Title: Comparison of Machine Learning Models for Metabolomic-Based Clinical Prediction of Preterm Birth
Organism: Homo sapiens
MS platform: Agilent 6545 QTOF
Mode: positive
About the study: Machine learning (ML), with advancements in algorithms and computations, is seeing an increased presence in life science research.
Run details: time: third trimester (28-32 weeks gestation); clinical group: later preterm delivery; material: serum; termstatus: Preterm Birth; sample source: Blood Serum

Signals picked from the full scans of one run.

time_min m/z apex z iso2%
4.04 616.368 1.2e3 1 -
4.04 251.088 9.8e2 - -
4.04 281.135 9.1e2 - -
4.05 189.050 4.3e3 1 -
4.05 213.073 1.6e3 - -
4.05 183.033 1.5e3 - -
4.05 174.112 6.1e3 1 -
4.05 524.282 2.2e3 1 -
4.05 147.030 1.6e3 - -
4.06 112.533 1.2e3 - -
4.07 463.290 1.2e3 - -
4.07 192.100 1.0e3 - -
4.07 284.185 9.4e2 - -
4.07 165.048 2.6e3 - -
4.07 293.185 8.8e2 - -
4.08 542.300 1.8e3 - -
4.08 100.075 2.9e3 - -
4.08 169.085 1.3e3 - -
4.08 214.180 9.4e2 - -
4.09 297.129 1.6e3 - -
4.09 128.107 5.2e3 1 -
4.09 366.237 4.2e3 - -
4.09 377.140 1.5e3 - -
4.10 211.143 3.5e3 1 -
4.10 235.070 2.3e3 - -
4.10 275.079 1.5e3 - -
4.10 414.198 1.2e3 1 -
4.10 115.041 1.0e3 - -
4.10 595.327 1.0e3 - -
4.10 185.078 4.9e3 - -
4.10 178.081 9.0e2 - -
4.11 640.359 2.3e3 1 -
4.11 441.245 1.9e3 1 -
4.12 289.125 6.5e3 1 -
4.12 541.298 5.7e3 - -
4.12 339.188 1.4e3 - -
4.12 255.083 1.2e3 - -
4.12 839.450 1.1e3 1 -
4.12 594.324 2.3e3 - -
4.12 264.124 2.1e3 - -
4.12 224.091 1.5e3 - -
4.12 153.090 1.3e3 - -
4.12 227.125 1.2e3 - -
4.12 113.023 8.9e2 - -
4.13 243.083 1.8e3 - -
4.13 289.152 1.3e3 - -
4.13 601.318 9.3e2 - -
4.13 202.083 1.1e3 - -
4.14 203.138 2.1e3 1 -
4.14 95.049 2.0e3 - -
4.14 254.136 1.1e3 - -
4.14 251.124 3.1e3 - -
4.14 186.068 1.8e3 - -
4.15 163.072 4.3e3 1 -
4.15 177.100 1.2e3 - -
4.15 371.225 9.7e2 - -
4.15 344.193 4.8e3 1 -
4.15 141.091 1.8e3 - -
4.15 201.109 1.1e3 - -
4.15 263.138 1.0e3 - -
4.16 189.050 2.4e3 - -
4.16 183.033 1.1e3 - -
4.16 221.128 2.5e3 1 -
4.16 205.084 2.0e3 - -
4.18 287.099 4.9e3 1 -
4.18 207.109 3.7e3 1 -
4.18 257.099 3.5e3 1 -
4.18 253.152 1.6e3 - -
4.18 213.073 4.6e3 1 -
4.18 105.033 2.6e3 - -
4.18 223.059 1.5e3 1 -
4.18 372.497 1.3e3 3 -
4.18 114.128 1.3e3 - -
4.19 263.052 6.6e3 1 -
4.19 160.133 3.6e3 1 -
4.19 626.350 3.5e3 1 -
4.19 180.065 2.0e3 - -
4.19 550.259 1.7e3 2 -
4.19 149.023 1.5e3 - -
4.19 202.047 1.2e3 - -
4.19 140.012 1.0e3 - -
4.19 333.149 4.0e3 1 -
4.19 218.063 1.2e3 - -
4.19 509.271 9.2e2 - -
4.20 350.206 3.0e3 1 -
4.20 197.115 2.9e3 1 -
4.20 197.085 1.0e3 - -
4.20 227.149 1.0e3 - -
4.21 291.166 1.4e3 - -
4.21 345.177 1.0e3 - -
4.21 193.143 3.6e3 - -
4.21 278.098 1.1e3 - -
4.22 407.187 5.2e3 1 -
4.23 222.148 1.9e3 - -
4.23 622.762 1.7e3 2 -
4.23 312.136 1.6e3 - -
4.23 614.780 5.5e3 2 -
4.23 415.511 4.7e3 3 -
4.23 269.135 4.1e3 1 -
4.23 311.885 2.8e3 2 -
4.23 402.862 2.2e3 3 -
4.23 235.093 2.1e3 - -
4.23 123.080 2.1e3 1 -
4.23 625.771 1.5e3 2 -
4.23 148.562 9.2e2 - -
4.24 362.240 6.2e3 1 -
4.24 402.234 5.6e3 1 -
4.24 353.490 4.2e3 3 -
4.24 670.376 2.4e3 1 -
4.24 521.748 3.3e3 2 -
4.24 811.455 3.2e3 1 10
4.24 287.144 2.2e3 - -
4.24 529.731 1.3e3 2 -
4.25 723.402 1.2e3 1 -
4.25 950.517 1.2e3 1 -
4.25 116.049 7.2e3 - -
4.25 635.350 2.2e3 1 -
4.25 347.898 1.7e3 - -
4.25 361.151 1.3e3 - -
4.25 765.418 1.2e3 1 -
4.25 348.150 1.0e3 - -
4.26 652.366 5.3e3 - -
4.26 686.807 2.2e3 2 -
4.26 463.528 2.1e3 3 -
4.26 235.069 1.8e3 - -
4.26 253.141 1.4e3 - -
4.26 450.880 1.2e3 3 -
4.26 632.300 5.8e3 2 -
4.26 751.427 2.1e3 1 -
4.26 705.392 1.8e3 - -
4.26 207.062 1.4e3 - -
4.27 175.073 1.2e3 - -
4.27 768.847 9.1e2 2 -
4.28 162.128 1.4e3 - -
4.28 179.154 1.4e3 - -
4.28 153.067 9.6e2 - -
4.29 208.094 1.5e3 - -
4.29 273.130 2.3e3 1 -
4.29 177.052 1.9e3 - -
4.29 319.170 1.4e3 - -
4.30 169.086 3.4e3 - -
4.30 170.095 1.5e3 - -
4.30 109.064 9.1e2 - -
4.30 712.386 8.8e2 1 -
4.30 737.418 2.8e3 1 -
4.30 187.096 1.6e3 - -
4.30 267.178 1.1e3 - -
4.31 175.034 5.1e3 1 -
4.31 234.109 3.7e3 1 -
4.31 653.367 1.9e3 - -
4.31 194.115 1.7e3 - -
4.31 202.180 1.6e3 - -
4.31 552.313 1.6e3 - -
4.31 267.119 3.4e3 - -
4.31 254.174 1.4e3 - -
4.32 432.278 4.4e3 1 -
4.32 271.114 3.0e3 - -
4.32 239.088 3.0e3 - -
4.32 364.221 1.0e3 - -
4.33 211.094 7.0e3 1 -
4.33 254.135 4.1e3 1 -
4.33 781.444 1.9e3 1 -
4.33 456.249 1.2e3 1 -
4.33 174.068 1.2e3 - -
4.34 878.498 6.3e3 1 10
4.34 376.907 1.6e3 - -
4.34 386.203 1.5e3 1 -
4.34 752.302 1.2e3 2 -
4.34 211.132 1.2e3 - -
4.34 755.311 1.1e3 2 -
4.34 501.871 4.3e3 3 -
4.34 209.078 4.3e3 - -
4.34 744.320 3.9e3 2 -
4.34 489.222 3.0e3 3 -
4.34 275.137 1.9e3 1 -
4.34 400.219 1.5e3 - -
4.35 214.105 3.7e3 - -
4.35 376.655 2.2e3 2 -
4.35 862.494 1.7e3 1 -
4.35 179.067 1.3e3 - -
4.35 923.526 1.1e3 - -
4.35 189.050 1.8e3 - -
4.35 620.339 9.2e2 1 -
4.35 419.755 8.9e2 2 -
4.36 114.091 2.3e3 - -
4.36 99.080 1.2e3 - -
4.36 196.094 7.2e3 - -
4.36 136.075 1.6e3 - -
4.36 183.033 9.5e2 - -
4.36 247.141 9.4e2 - -
4.37 241.104 3.4e3 - -
4.37 763.434 4.1e3 1 -
4.37 166.123 2.5e3 - -
4.37 120.055 2.3e3 - -
4.37 243.120 1.3e3 - -
4.38 173.107 2.1e3 - -
4.38 139.075 9.3e2 - -
4.39 303.140 6.5e3 1 5
4.39 161.057 9.4e2 - -
4.40 293.083 5.9e3 1 -
4.40 235.070 3.6e3 1 32
4.40 451.213 3.0e3 1 -
4.40 150.091 1.5e3 - -
4.40 765.339 8.8e2 1 -
4.41 377.176 2.2e3 1 -
4.41 303.166 1.1e3 - -
4.41 816.459 1.1e3 - -
4.41 284.146 3.7e3 1 -
4.42 402.235 7.4e3 1 -
4.42 497.271 2.2e3 2 -
4.42 501.293 1.7e3 - -
4.42 609.789 1.2e3 2 -
4.42 283.152 9.5e2 - -
4.42 223.093 6.0e3 - -
4.42 267.170 1.8e3 1 -
4.42 183.101 1.5e3 - -
4.42 172.133 1.1e3 - -
4.43 252.065 1.6e3 - -
4.43 230.084 1.1e3 - -
4.43 475.289 1.0e3 - -
4.44 263.114 3.1e3 3 -
4.44 394.167 2.2e3 2 -
4.44 771.361 1.0e3 1 -
4.44 347.159 3.8e3 1 -
4.44 516.758 1.4e3 2 -
4.44 746.418 1.1e3 - -
4.44 663.381 1.0e3 - -
4.44 195.063 1.0e3 - -
4.45 255.120 2.8e3 - -
4.45 989.565 2.5e3 1 -
4.45 171.100 2.4e3 - -
4.45 892.511 1.2e3 - -
4.45 253.152 9.9e2 - -
4.45 747.418 9.1e2 - -
4.45 191.067 6.7e3 - -
4.45 506.276 1.2e3 - -
4.46 212.118 4.0e3 - -
4.46 477.305 3.4e3 1 -
4.46 253.104 3.0e3 - -
4.46 874.502 2.7e3 - -
4.46 153.090 1.4e3 - -
4.47 455.261 5.5e3 1 -
4.47 209.115 3.2e3 - -
4.47 476.304 3.1e3 - -
4.47 227.126 1.9e3 1 -
4.47 251.088 9.8e2 - -
4.47 257.098 2.1e3 - -
4.47 254.174 1.5e3 - -
4.48 561.810 1.5e3 - -
4.49 513.303 5.9e3 - -
4.49 185.128 3.4e3 - -
4.49 258.131 3.1e3 - -
4.49 511.286 1.1e3 - -
4.49 407.223 4.6e3 1 -
4.49 267.120 3.5e3 1 -
4.49 848.486 1.6e3 1 -
4.49 331.171 1.3e3 - -
4.50 120.080 5.6e3 1 -
4.50 223.153 3.9e3 1 -
4.50 875.504 1.4e3 - -
4.50 344.193 1.1e3 - -
4.50 241.104 3.6e3 - -
4.50 175.075 3.3e3 1 -
4.50 254.136 1.6e3 - -
4.50 301.151 1.1e3 - -
4.50 565.189 1.0e3 - -
4.50 328.231 9.4e2 - -
4.51 194.115 2.2e3 - -
4.52 651.297 9.1e2 1 -
4.52 207.098 2.2e3 - -
4.52 172.097 9.4e2 - -
4.52 562.312 9.3e2 - -
4.53 514.305 1.4e3 - -
4.53 608.340 2.4e3 1 -
4.53 283.162 1.3e3 - -
4.54 495.239 2.1e3 1 -
4.54 552.806 1.8e3 2 -
4.55 123.044 1.0e3 - -
4.56 617.345 1.6e3 2 -
4.56 959.554 1.2e3 - -
4.56 170.117 3.5e3 1 -
4.56 248.125 1.8e3 - -
4.56 985.570 1.7e3 1 -
4.56 142.122 1.5e3 - -
4.56 567.328 1.2e3 - -
4.56 188.128 1.2e3 - -
4.57 386.203 4.3e3 1 -
4.57 588.373 2.8e3 1 -
4.57 218.175 2.2e3 1 -
4.57 180.102 1.6e3 - -
4.57 294.691 1.3e3 - -
4.57 608.841 1.3e3 - -
4.57 224.127 1.1e3 - -
4.57 195.099 5.0e3 - -
4.57 253.141 1.7e3 - -
4.58 358.209 1.7e3 1 -
4.58 237.162 1.7e3 - -
4.58 421.203 1.1e3 - -
4.59 257.135 5.6e3 - -
4.59 566.329 3.2e3 - -
4.59 196.095 1.5e3 - -
4.60 324.143 9.6e2 - -
4.60 929.544 3.3e3 - -
4.60 520.331 2.1e3 1 -
4.61 347.166 4.4e3 1 -
4.61 402.234 2.1e3 - -
4.62 104.044 3.7e3 - -
4.62 124.036 2.0e3 - -
4.62 138.062 1.5e3 - -
4.62 83.530 9.2e2 - -
4.62 150.089 6.1e3 1 -
4.62 174.091 5.5e3 2 -
4.62 58.065 5.1e3 - -
4.62 227.089 1.9e3 - -
4.62 245.087 1.4e3 - -
4.62 251.146 1.1e3 - -
4.62 149.095 1.0e3 - -
4.62 403.220 9.1e2 - -
4.63 239.070 5.7e3 1 -
4.63 211.143 1.9e3 - -
4.63 145.101 1.1e3 - -
4.63 144.549 3.1e3 - -
4.63 311.079 1.9e3 - -
4.63 119.085 1.1e3 - -
4.63 118.050 1.0e3 - -
4.64 239.088 4.8e3 1 -
4.64 475.323 3.2e3 1 -
4.64 451.249 2.2e3 1 -
4.65 203.044 2.0e3 - -
4.65 139.075 1.2e3 - -
4.65 469.276 9.8e2 1 -
4.66 221.078 3.4e3 - -
4.66 192.101 2.0e3 - -
4.66 930.547 1.6e3 - -
4.67 243.115 9.1e2 - -
4.67 205.044 3.0e3 - -
4.67 307.099 2.2e3 - -
4.67 372.257 1.5e3 - -
4.67 120.531 1.3e3 - -
4.67 199.027 1.1e3 - -
4.67 143.069 9.5e2 - -
4.68 663.874 1.6e3 2 -
4.68 539.267 1.3e3 1 -
4.68 233.115 9.8e2 - -
4.68 719.408 2.0e3 2 -
4.68 279.119 1.3e3 - -
4.69 262.088 1.2e3 - -
4.70 207.099 4.3e3 1 -
4.70 471.736 1.7e3 2 -
4.70 467.263 1.1e3 - -
4.70 750.425 9.1e2 2 -
4.70 285.004 9.1e2 - -
4.70 350.224 8.7e2 2 -
4.70 672.879 1.2e3 2 -
4.70 678.395 1.0e3 - -
4.70 699.439 9.3e2 1 -
4.71 257.135 4.7e3 1 -
4.71 103.054 4.6e3 1 -
4.71 163.549 1.5e3 - -
4.71 301.161 1.5e3 - -
4.71 91.054 9.8e2 - -
4.71 261.157 9.3e2 - -
4.71 267.119 7.0e3 1 -
4.71 386.204 4.0e3 1 -
4.71 143.118 3.0e3 - -
4.71 357.117 1.1e3 - -
4.71 211.057 1.0e3 - -
4.71 213.073 1.0e3 - -
4.72 268.151 1.2e3 - -
4.72 298.127 9.5e2 - -
4.72 283.114 2.4e3 - -
4.72 677.397 2.2e3 - -
4.72 728.413 2.0e3 2 -
4.72 783.946 1.6e3 2 -
4.72 564.356 1.0e3 1 -
4.74 624.370 5.3e3 1 8
4.74 921.429 2.1e3 - -
4.74 774.942 1.6e3 2 -
4.74 480.191 1.0e3 2 -
4.74 587.335 1.0e3 2 -
4.74 216.099 9.6e2 - -
4.74 838.478 9.3e2 - -
4.74 320.463 8.9e2 - -
4.74 219.098 3.2e3 - -
4.74 597.765 2.2e3 2 -
4.74 608.756 1.9e3 2 -
4.74 830.476 1.6e3 - -
4.74 281.194 9.2e2 - -
4.74 279.095 8.8e2 - -
4.75 461.218 1.6e3 2 -
4.75 411.495 1.4e3 3 -
4.75 160.075 8.7e2 - -
4.76 525.739 4.3e3 2 -
4.76 383.129 1.8e3 - -
4.76 736.440 1.5e3 - -
4.76 363.477 2.6e3 3 -
4.76 323.094 2.5e3 - -
4.76 544.712 2.1e3 2 -
4.76 253.140 1.6e3 - -
4.76 536.729 1.3e3 2 -
